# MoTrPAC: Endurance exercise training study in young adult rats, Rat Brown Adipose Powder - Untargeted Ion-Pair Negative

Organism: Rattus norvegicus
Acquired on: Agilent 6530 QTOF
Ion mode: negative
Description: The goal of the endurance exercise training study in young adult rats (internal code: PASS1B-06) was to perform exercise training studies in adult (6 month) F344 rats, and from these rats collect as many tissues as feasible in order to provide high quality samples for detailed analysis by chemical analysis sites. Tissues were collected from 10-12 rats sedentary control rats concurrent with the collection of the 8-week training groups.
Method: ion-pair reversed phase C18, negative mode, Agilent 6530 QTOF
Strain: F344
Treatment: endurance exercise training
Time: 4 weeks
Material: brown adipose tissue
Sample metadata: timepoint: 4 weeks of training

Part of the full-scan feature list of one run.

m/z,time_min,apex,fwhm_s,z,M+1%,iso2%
339.064,1.24,5.5e3,7,-,-,-
971.207,1.24,5.3e3,4,-,-,-
638.212,1.24,4.5e3,4,-,-,-
846.194,1.24,3.3e3,5,-,-,-
721.180,1.24,2.8e3,4,-,-,-
758.151,1.26,1.2e4,4,-,-,-
1186.634,1.26,1.2e4,3,-,-,-
633.136,1.26,1.1e4,4,-,-,-
714.107,1.26,1.0e4,4,-,-,-
966.135,1.26,5.2e3,4,-,-,-
81.954,1.26,3.1e3,7,-,-,-
111.947,1.26,3.0e3,8,-,-,-
459.142,1.26,2.4e3,7,-,-,-
394.103,1.28,4.3e3,5,-,-,-
1123.259,1.28,4.2e3,4,-,-,-
503.047,1.28,3.4e3,5,-,-,-
873.228,1.28,3.2e3,4,-,-,-
299.104,1.29,5.2e3,4,-,-,-
491.115,1.29,2.8e3,5,-,-,-
768.260,1.31,7.5e3,3,-,-,-
622.184,1.31,6.3e3,4,-,-,-
286.061,1.31,4.2e3,5,-,-,-
605.197,1.31,2.5e3,4,-,-,-
791.226,1.31,2.4e3,4,-,-,-
773.300,1.33,1.1e4,3,-,-,-
387.166,1.33,1.0e4,5,-,-,-
964.307,1.33,8.5e3,5,1,33,-
310.126,1.33,7.5e3,7,-,-,-
643.248,1.33,7.3e3,4,-,-,-
174.090,1.33,5.4e3,5,-,-,-
255.078,1.33,4.3e3,4,-,-,-
291.045,1.33,3.2e3,4,-,-,-
527.089,1.33,3.0e3,4,-,-,-
628.177,1.33,2.9e3,6,-,-,-
669.207,1.33,2.6e3,6,-,-,-
131.082,1.33,2.4e3,8,-,-,-
396.120,1.34,9.2e3,4,-,-,-
714.277,1.34,8.4e3,4,-,-,-
426.132,1.34,7.7e3,4,-,-,-
118.052,1.34,7.1e3,6,-,-,-
839.291,1.34,7.1e3,4,-,-,-
1045.009,1.34,6.8e3,5,1,26,-
271.005,1.34,6.5e3,5,-,-,-
334.082,1.34,6.5e3,5,-,-,-
277.060,1.34,5.0e3,3,-,-,-
472.180,1.34,4.3e3,4,-,-,-
261.133,1.34,3.9e3,4,-,-,-
345.097,1.34,3.6e3,4,-,-,-
480.179,1.34,2.8e3,4,-,-,-
370.148,1.34,2.8e3,4,-,-,-
411.096,1.36,4.2e3,4,-,-,-
189.089,1.36,4.0e3,5,-,-,-
283.114,1.36,3.3e3,4,-,-,-
157.038,1.36,2.8e3,4,-,-,-
119.036,1.36,2.4e3,7,-,-,-
582.186,1.38,1.2e4,4,-,-,-
313.130,1.38,8.0e3,4,-,-,-
114.057,1.38,7.2e3,4,-,-,-
98.008,1.38,6.4e3,5,-,-,-
169.009,1.38,4.7e3,4,-,-,-
173.094,1.39,1.1e4,5,-,-,-
59.015,1.39,8.6e3,17,-,-,-
307.074,1.39,6.8e3,5,-,-,-
425.147,1.39,4.1e3,7,-,-,-
168.044,1.41,1.2e4,16,-,-,-
552.168,1.41,9.4e3,4,-,-,-
255.110,1.41,6.9e3,5,-,-,-
693.186,1.41,6.3e3,3,-,-,-
280.141,1.41,6.2e3,4,-,-,-
735.232,1.41,5.3e3,4,-,-,-
103.041,1.41,5.0e3,5,-,-,-
211.002,1.41,4.6e3,7,-,-,-
506.144,1.41,4.4e3,14,1,43,-
448.095,1.41,3.9e3,8,-,-,-
333.121,1.41,3.1e3,7,-,-,-
396.128,1.41,3.0e3,3,-,-,-
368.078,1.41,2.7e3,5,-,-,-
464.098,1.43,1.1e4,5,1,20,-
314.029,1.43,8.6e3,14,-,-,-
359.158,1.43,8.5e3,3,-,-,-
406.150,1.43,7.3e3,5,-,-,-
121.089,1.43,6.9e3,6,-,-,-
605.117,1.43,6.4e3,5,-,-,-
788.183,1.43,4.6e3,5,-,-,-
418.138,1.43,3.9e3,8,-,-,-
313.011,1.43,3.5e3,7,-,-,-
352.020,1.43,3.4e3,4,-,-,-
689.210,1.43,3.3e3,4,-,-,-
474.142,1.43,3.1e3,5,-,-,-
408.148,1.43,3.1e3,4,-,-,-
929.204,1.43,3.1e3,4,-,-,-
271.106,1.43,2.8e3,10,-,-,-
287.008,1.43,2.8e3,22,-,-,-
615.087,1.43,2.7e3,7,-,-,-
298.022,1.43,2.7e3,8,-,-,-
308.098,1.43,2.7e3,9,-,-,-
332.040,1.43,2.5e3,14,-,-,-
279.074,1.44,1.2e4,10,-,-,-
142.999,1.44,6.9e3,12,-,-,-
349.093,1.44,6.4e3,9,1,33,43
